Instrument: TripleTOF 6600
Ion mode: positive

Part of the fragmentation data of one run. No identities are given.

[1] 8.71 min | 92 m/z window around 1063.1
m/e: 522.3068 523.3008 609.3060 724.3503 736.3152 813.3005 816.5797 818.4013 833.7374 842.1392 850.3981 851.3931 852.4174 865.3411 868.3979 869.4036 872.2288 881.4440 918.6535 959.3170 976.4702 984.5001 1025.4329 1027.4901 1034.4767 1041.4619 1052.3661 1052.4879 1052.5453 1055.4464 1070.4999 1071.4868 1072.5098 1085.4994 1111.5059 1111.5370
Height: 16 17 19 16 17 25 17 18 16 16 44 30 19 20 60 20 16 23 19 15 15 15 21 24 39 18 17 54 21 22 100 24 23 16 28 21

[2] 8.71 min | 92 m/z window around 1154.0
m/e: 136.0737 279.1266 483.2280 778.6083 826.4886 828.4058 849.3961 865.4090 920.4695 933.4064 942.4844 949.2689 956.5533 961.4340 966.7957 968.4820 973.5409 977.6310 984.3879 993.0805 1002.5073 1009.5665 1009.6022 1047.6198 1061.5037 1081.4984 1111.5118 1111.6180 1112.4855 1112.5265 1115.5020 1122.6100 1155.6064 1180.5608 1181.5533 1182.5510
Height: 34 20 29 26 22 20 29 19 21 26 21 20 24 23 21 21 21 23 22 25 34 24 28 30 26 20 52 20 39 28 31 20 67 100 73 43

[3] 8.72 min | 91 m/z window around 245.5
m/e: 137.9605 138.9676 141.9555 149.0197 155.0005 182.9591 190.9337 201.0046 202.0116 205.0820 207.0301 208.9403 213.1455 214.9139 215.1208 217.1025 219.9008 223.0620 223.9859 224.1246 225.0536 230.8857 239.0881 241.8831 246.8596 249.0511 258.8833 267.0579 267.1668 269.9566 271.1824 271.9517 273.1658 275.8897 279.1550 281.0482
Height: 22 14 25 49 17 63 28 18 15 37 32 20 14 30 18 42 16 100 52 16 19 25 27 15 24 12 19 25 14 47 14 31 16 15 49 47

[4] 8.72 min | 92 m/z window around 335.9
m/e: 254.8612 258.8578 272.8764 277.8624 281.0486 282.0489 283.0457 290.8866 294.8615 295.8904 296.8578 297.0796 297.8720 298.0809 299.0657 300.8679 300.8837 301.0641 301.1382 302.1404 303.8838 308.0861 309.2054 313.9011 314.9014 318.8796 326.2181 327.0318 327.0740 331.2043 331.9124 341.8928 355.0636 356.0667 371.0961 371.3087
Height: 6 9 9 4 100 29 15 3 5 7 4 67 4 20 27 7 6 5 38 7 4 12 3 13 4 5 4 4 4 4 4 4 11 4 8 7

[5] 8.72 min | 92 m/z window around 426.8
m/e: 120.0791 130.0827 166.0810 175.1052 187.1429 203.0984 215.1380 294.1762 298.1719 371.7914 404.7959 406.8390 411.2553 441.7990 445.7913 449.7839 468.1912 468.8806 469.2112 469.5342 469.8692 470.2166 474.2013 474.5377 474.8701 475.2055 561.2215 600.7408 601.2392 601.7524 602.2612 602.7561 609.7501 610.2493 610.7512 616.6970
Height: 14 10 8 16 5 19 4 3 4 6 4 4 4 6 6 6 5 17 14 11 5 3 100 63 24 5 4 6 3 8 7 3 63 38 10 4

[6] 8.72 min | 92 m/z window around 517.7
m/e: 120.0781 130.0843 136.0722 175.1052 182.0779 187.1411 203.0995 215.1350 283.1243 371.7926 422.7408 441.7969 442.7974 443.7947 445.7923 446.7933 449.7846 474.1962 546.2157 557.9356 558.2704 565.2635 565.5995 565.9314 567.3094 585.3171 609.7510 610.2498 647.2593 698.4097 740.3300 810.3221 828.3352 829.3336 844.4749 850.3154
Height: 49 24 19 36 74 43 32 30 41 28 28 100 35 28 87 31 23 25 20 29 24 34 30 25 18 20 70 50 19 19 17 18 67 29 23 31

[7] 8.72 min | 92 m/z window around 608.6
m/e: 101.0686 120.0780 136.0730 143.1162 165.0528 182.0785 187.1419 188.1431 215.1364 283.1255 316.1855 498.2035 564.5837 564.9180 567.2523 570.5858 570.9195 597.2724 605.2631 605.7617 609.3520 618.2198 697.7854 714.3125 714.8208 748.3135 748.8177 749.3170 749.8185 764.8376 765.3552 767.2882 850.3051 850.3319 851.3167 1111.4941
Height: 7 9 16 4 11 37 100 10 30 19 5 5 7 5 4 11 11 5 6 4 5 6 4 7 5 59 48 17 4 7 5 4 5 4 5 5

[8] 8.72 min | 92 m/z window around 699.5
m/e: 120.0786 166.0837 175.1038 203.0993 294.1773 313.1513 407.2604 522.2873 601.7679 602.2676 602.7706 609.3555 659.2595 702.8107 703.3184 710.7938 711.2911 724.3657 774.2875 850.3854 851.3911 868.3990 869.3954 887.3751 997.4586 1015.4675 1016.4705 1052.4824 1053.4862 1070.4980 1071.4962 1105.4783 1106.4752 1180.5499 1181.5507 1199.5573
Height: 78 44 11 16 20 38 11 25 100 64 21 21 10 18 9 24 14 23 11 34 15 31 11 15 12 17 11 28 15 32 17 21 13 16 12 13

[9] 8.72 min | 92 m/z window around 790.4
m/e: 120.0781 182.0776 187.1412 215.1365 283.1257 284.1290 298.1718 316.1830 328.1100 411.2563 447.1818 475.1757 546.2128 567.3080 585.3163 629.2519 647.2612 648.2640 680.3914 695.3544 698.4038 699.4039 713.3749 716.4087 808.4474 810.3293 811.3309 826.4623 827.4623 828.3397 829.3387 830.3395 844.4705 845.4756 956.3958 1171.5803
Height: 6 10 9 9 29 5 8 9 14 9 6 8 17 9 7 8 16 5 10 5 15 5 5 7 8 16 6 17 9 100 44 11 32 14 10 5

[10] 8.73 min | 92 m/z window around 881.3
m/e: 182.0786 187.1417 215.1352 283.1253 298.1715 316.1823 411.2553 567.3071 605.2628 698.3979 826.4602 828.3349 829.3484 844.4706 845.4705 847.3883 847.8937 850.3208 851.3235 852.3337 855.3788 855.8809 856.3813 856.8840 858.3869 858.8908 859.3929 866.3701 866.4518 866.8675 978.3707 1078.5308 1091.4666 1178.4852 1179.4929 1193.5585
Height: 18 65 44 41 29 32 15 9 16 12 16 15 12 15 9 11 13 47 24 11 100 83 44 11 54 41 18 15 19 13 15 11 10 24 14 21

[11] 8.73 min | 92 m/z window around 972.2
m/e: 439.1384 586.2087 587.2124 615.1260 657.2586 674.2883 746.1166 756.5301 757.3039 765.3441 808.7504 810.2297 813.6992 815.7296 823.2501 823.3059 825.7413 829.7518 838.2182 841.1936 842.2413 849.7418 860.7257 877.3008 879.2225 886.3848 895.3915 938.3834 939.3712 939.4151 956.3987 957.3879 976.9767 1009.5824 1100.5072 1137.5775
Height: 100 75 33 49 32 38 38 28 31 28 33 39 34 31 32 35 72 30 30 46 33 36 42 31 32 37 29 91 41 49 75 49 32 45 28 44

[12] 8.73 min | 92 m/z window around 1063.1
m/e: 759.3120 844.5283 856.7059 868.3993 870.4088 874.3786 878.6943 889.1940 892.1944 896.3835 898.2836 898.6756 902.1466 934.4512 947.4344 951.4809 952.5060 957.1841 961.4152 972.1902 1021.4110 1034.4910 1035.4897 1040.4718 1052.4818 1053.4763 1054.5039 1062.4961 1068.5477 1069.4536 1070.4949 1071.5034 1072.5043 1099.5198 1111.4982 1195.6282
Height: 28 36 31 48 35 35 35 41 38 29 29 31 33 32 29 32 34 43 41 31 36 46 32 44 83 79 41 31 51 39 100 85 29 33 73 38

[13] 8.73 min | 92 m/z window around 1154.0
m/e: 136.0743 227.1004 716.4098 803.3088 809.2725 825.1828 828.3648 833.3924 845.4875 855.3795 866.3737 869.3797 880.7061 882.3219 897.1784 916.5882 930.6578 933.3890 944.6224 972.5220 973.1133 987.1630 1009.5630 1009.6010 1030.4917 1047.6359 1064.5962 1107.4739 1111.5059 1116.5359 1139.4778 1155.6084 1180.5435 1180.6301 1182.5701 1184.5675
Height: 43 33 38 34 31 31 34 31 32 46 40 43 32 42 33 40 40 33 40 34 34 38 78 42 31 32 32 33 71 51 37 100 73 34 34 56

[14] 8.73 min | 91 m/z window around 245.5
m/e: 137.9604 141.9551 149.0206 154.9999 182.9582 190.9349 201.0051 202.0120 205.0827 207.0289 208.9415 213.1448 214.9153 215.1218 217.1039 219.8928 223.0609 223.9850 224.0629 224.1284 225.0524 230.8881 239.0881 241.8799 246.8576 258.8839 267.0607 267.1708 269.9550 270.8839 271.1841 271.9557 273.1630 275.8853 279.1568 281.0483
Height: 20 26 66 16 75 23 16 17 35 42 30 14 26 25 44 16 100 72 16 19 15 26 27 16 25 19 37 17 42 16 17 30 19 17 57 52

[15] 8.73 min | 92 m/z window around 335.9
m/e: 246.8596 254.8648 258.8629 262.8609 272.8733 281.0487 282.0492 283.0435 294.8634 295.8899 297.0789 297.8849 298.0796 299.0683 300.8676 300.8888 301.0689 301.1382 302.1385 308.0849 313.1543 313.9032 314.9031 315.1772 315.9026 318.8778 318.9377 331.2066 331.9134 341.8955 349.1922 354.9296 355.0643 356.0722 371.0955 371.3165
Height: 5 5 8 4 11 100 29 18 4 5 65 4 16 24 7 4 4 42 10 13 5 22 5 4 4 5 4 4 4 7 4 7 9 5 11 6

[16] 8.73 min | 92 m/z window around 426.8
m/e: 120.0786 130.0844 166.0816 175.1037 187.1409 201.1372 203.1001 215.1384 298.1694 316.1811 371.7921 393.2926 399.3446 402.2492 404.7850 411.2520 413.8036 429.2710 430.8849 437.6796 437.9296 441.7962 445.7901 449.7858 468.5318 468.8728 469.2157 469.5556 474.1987 474.5338 474.8712 602.2673 609.7505 610.2548 610.7479 660.2202
Height: 17 9 8 17 19 18 24 14 10 11 20 8 11 9 11 9 14 11 8 11 10 20 21 27 8 16 18 8 100 80 23 9 55 37 16 9

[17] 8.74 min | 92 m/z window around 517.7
m/e: 101.0696 120.0779 136.0730 165.0517 182.0787 187.1418 215.1352 283.1256 328.1108 371.7934 422.7408 441.7988 442.7971 443.7991 445.7905 446.7930 449.7827 546.2195 557.9373 558.2773 565.2607 565.5958 565.9265 566.2628 567.3092 585.3194 609.7440 610.2518 647.2628 698.4054 740.3293 810.3258 828.3348 829.3333 844.4708 850.3160
Height: 16 34 25 18 100 71 43 53 25 20 31 71 28 28 75 24 19 24 40 40 49 36 43 19 21 25 17 19 30 22 22 32 93 38 29 32

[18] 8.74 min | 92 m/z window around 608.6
m/e: 101.0697 120.0786 136.0728 165.0504 182.0784 187.1419 188.1432 215.1367 216.1387 283.1262 498.2007 564.5848 564.9177 565.2672 567.3091 570.5872 570.9167 605.2688 697.7889 698.2973 714.3169 714.8178 722.3030 740.3221 748.3123 748.8143 749.3195 750.3084 750.8247 756.3122 764.8425 765.3438 767.2875 850.3203 851.3211 1111.5120
Height: 7 8 15 10 37 100 10 33 4 19 7 8 8 4 4 14 7 5 5 5 8 5 6 5 71 45 23 4 4 5 9 7 6 10 4 4

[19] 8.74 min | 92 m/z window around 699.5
m/e: 120.0783 166.0835 175.1046 203.0993 294.1775 313.1503 407.2606 522.2889 601.7673 602.2698 602.7681 609.3589 698.4063 702.8124 703.3102 710.7966 711.2966 724.3600 725.3591 774.2808 850.3893 851.3901 868.3979 869.3995 887.3715 997.4627 1015.4630 1016.4773 1052.4744 1053.4862 1070.4926 1071.4889 1105.4843 1181.5479 1182.5460 1199.5526
Height: 91 48 13 18 23 41 13 31 100 69 16 24 10 15 13 25 14 25 10 10 40 20 34 18 16 12 23 11 24 13 42 15 22 17 10 15

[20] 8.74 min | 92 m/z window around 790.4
m/e: 120.0775 182.0776 187.1405 215.1361 283.1254 284.1309 298.1722 316.1822 328.1113 411.2546 447.1843 475.1780 516.2967 546.2144 567.3077 585.3172 629.2497 647.2623 680.3912 695.3555 698.4019 699.4002 716.4168 808.4533 810.3229 811.3289 826.4628 827.4613 828.3408 829.3414 830.3408 844.4699 845.4712 956.3981 957.4042 1171.5740
Height: 5 9 9 8 28 5 7 9 14 7 7 8 5 15 8 7 9 14 10 6 14 5 7 6 13 7 17 8 100 40 10 30 13 10 5 5

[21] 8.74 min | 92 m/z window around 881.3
m/e: 120.0781 182.0777 187.1418 215.1350 283.1255 298.1726 316.1826 411.2557 523.2106 567.3074 605.2661 698.4018 826.4586 828.3342 829.3371 844.4719 850.3201 851.3223 852.3364 855.3774 855.8806 856.3817 856.8795 858.3850 858.8834 859.3835 866.3685 866.4554 866.8723 978.3776 979.4028 1091.4657 1178.4812 1179.4972 1193.5583 1194.5656
Height: 12 19 75 50 49 35 39 21 14 14 19 11 12 23 15 13 54 29 13 100 89 41 11 55 37 22 17 13 18 19 18 12 25 20 30 21

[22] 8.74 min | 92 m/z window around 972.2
m/e: 263.1362 393.1357 439.1411 558.2131 559.2244 586.2072 656.2752 657.2541 674.2733 752.1395 758.2947 776.3188 793.3773 811.6964 824.2709 828.7178 839.7320 841.2719 845.2430 848.4082 849.7682 857.2806 857.7404 860.2560 871.1888 874.6182 885.2568 934.5220 938.3835 939.3973 940.3944 956.4025 957.3870 957.4265 958.4071 1009.5626
Height: 24 23 73 35 17 51 17 36 21 16 30 23 16 16 18 15 16 20 17 17 18 16 15 17 15 18 21 20 100 62 21 93 33 23 21 35

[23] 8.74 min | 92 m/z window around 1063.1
m/e: 818.6291 820.3896 826.2552 828.3423 843.1565 855.4316 857.2255 868.4152 869.5330 870.0825 871.6556 874.6078 877.2043 885.7197 886.6214 889.7645 893.1247 907.3127 908.1117 923.6779 924.7106 926.6745 939.1501 950.9751 951.1875 951.4268 951.4880 1029.4963 1035.5090 1051.4938 1052.4763 1053.4467 1069.4927 1070.5159 1111.5128 1151.5355
Height: 74 47 51 59 44 56 46 44 44 60 52 56 57 49 49 45 61 64 49 46 58 46 56 63 67 50 61 44 66 57 49 53 62 45 100 60

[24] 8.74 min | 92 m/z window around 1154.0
m/e: 518.2119 546.2405 782.3265 804.3090 825.3734 832.4749 855.3845 868.4048 874.3632 874.8512 877.4506 901.1758 903.6143 914.6360 937.5960 942.6281 944.4412 945.0903 948.1787 950.4473 960.4554 980.6314 998.4783 1009.5880 1010.6210 1040.8486 1046.6394 1109.3641 1111.5073 1127.4896 1138.5061 1155.5784 1156.5566 1156.6006 1180.5884 1199.5696
Height: 35 36 39 43 47 36 34 38 37 35 42 35 42 46 38 43 43 38 62 47 40 52 35 50 41 38 36 35 100 43 50 48 56 36 53 37

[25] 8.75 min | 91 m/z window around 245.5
m/e: 137.9615 141.9568 149.0208 155.0014 182.9590 190.9344 201.8830 202.0151 205.0854 206.9155 207.0295 208.9409 214.9148 215.1246 217.1046 218.8631 223.0608 223.9876 224.1277 225.0518 230.8877 236.8275 239.0893 241.8817 246.8602 258.8838 267.0631 267.1628 269.9551 271.9539 275.8859 276.8976 277.8590 279.1580 281.0493 287.8885
Height: 26 44 54 19 93 27 16 19 41 18 42 38 43 20 44 21 100 61 26 26 34 26 30 19 79 34 36 16 54 48 22 16 17 48 44 20

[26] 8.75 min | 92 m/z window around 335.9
m/e: 141.9561 214.9153 236.8287 246.8566 254.8680 258.8607 258.8801 259.8615 272.8771 277.8547 279.8591 281.0486 282.0496 283.0446 287.8841 295.8904 297.0794 298.0802 298.8724 299.0691 300.0705 300.8695 300.8888 301.0608 301.1393 302.1429 308.0854 311.9060 313.9049 327.0739 341.8984 354.9312 355.0663 359.9128 371.0989 371.3155
Height: 4 5 7 6 5 6 7 5 10 5 4 100 31 18 6 5 67 21 5 24 4 6 7 4 45 7 11 4 19 4 7 4 9 5 8 5

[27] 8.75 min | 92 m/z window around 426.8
m/e: 120.0774 175.1036 187.1415 201.1376 203.0994 215.1357 298.1724 316.1866 318.7865 367.7979 371.7945 372.7946 400.7904 404.7879 408.7903 411.2549 413.8095 417.7957 430.8863 432.8846 434.1949 437.6795 437.9262 441.8009 442.7956 445.1116 445.7961 449.7822 474.2061 474.5358 474.8713 609.7406 609.7583 610.2465 616.7078 821.4273
Height: 34 37 58 46 28 37 34 29 26 29 53 24 25 22 25 22 45 26 26 27 24 25 35 76 23 25 45 44 100 69 24 39 42 50 35 30

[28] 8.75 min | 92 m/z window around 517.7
m/e: 101.0690 120.0780 136.0737 165.0514 182.0790 187.1415 215.1357 283.1259 328.1104 371.7913 422.7403 441.7964 442.7965 443.7979 445.7937 446.7930 449.7872 459.8076 475.1793 482.8243 546.2163 557.9395 558.2759 565.2767 565.6016 565.9273 566.2651 567.3073 585.3215 647.2661 698.4037 810.3248 828.3392 829.3385 844.4756 850.3192
Height: 18 30 25 20 100 62 43 50 27 31 33 93 29 30 83 25 23 18 17 18 23 33 32 42 48 39 18 18 19 29 25 30 87 47 26 32

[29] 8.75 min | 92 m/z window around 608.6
m/e: 101.0686 120.0781 136.0729 165.0515 182.0785 187.1423 188.1452 215.1362 283.1261 316.1851 498.2006 564.5792 564.9189 567.2472 570.5885 570.6038 570.9220 571.2623 605.2694 605.7637 697.7863 698.2926 714.3289 714.8205 748.3123 748.8198 749.3170 749.8227 750.3173 756.3213 756.8115 764.8441 765.3433 767.2919 850.3185 851.3245
Height: 9 9 17 11 38 100 10 35 20 4 5 9 6 4 9 4 11 6 7 4 4 4 9 4 67 52 22 6 5 5 4 9 5 5 9 4

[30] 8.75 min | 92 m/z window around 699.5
m/e: 120.0785 166.0831 175.1047 187.1395 203.0997 294.1780 313.1485 407.2617 493.1812 522.2837 523.2909 601.7632 602.2664 602.7737 609.3568 647.2549 698.4013 710.7985 724.3532 826.4545 850.3880 851.3925 868.3984 869.4059 887.3621 997.4607 1015.4628 1016.4742 1052.4845 1070.4855 1071.4917 1105.4697 1106.4791 1180.5426 1181.5504 1199.5452
Height: 100 47 11 14 15 21 40 15 13 29 14 100 54 14 26 12 15 17 29 11 40 15 27 14 12 16 23 12 29 21 16 25 15 23 19 15
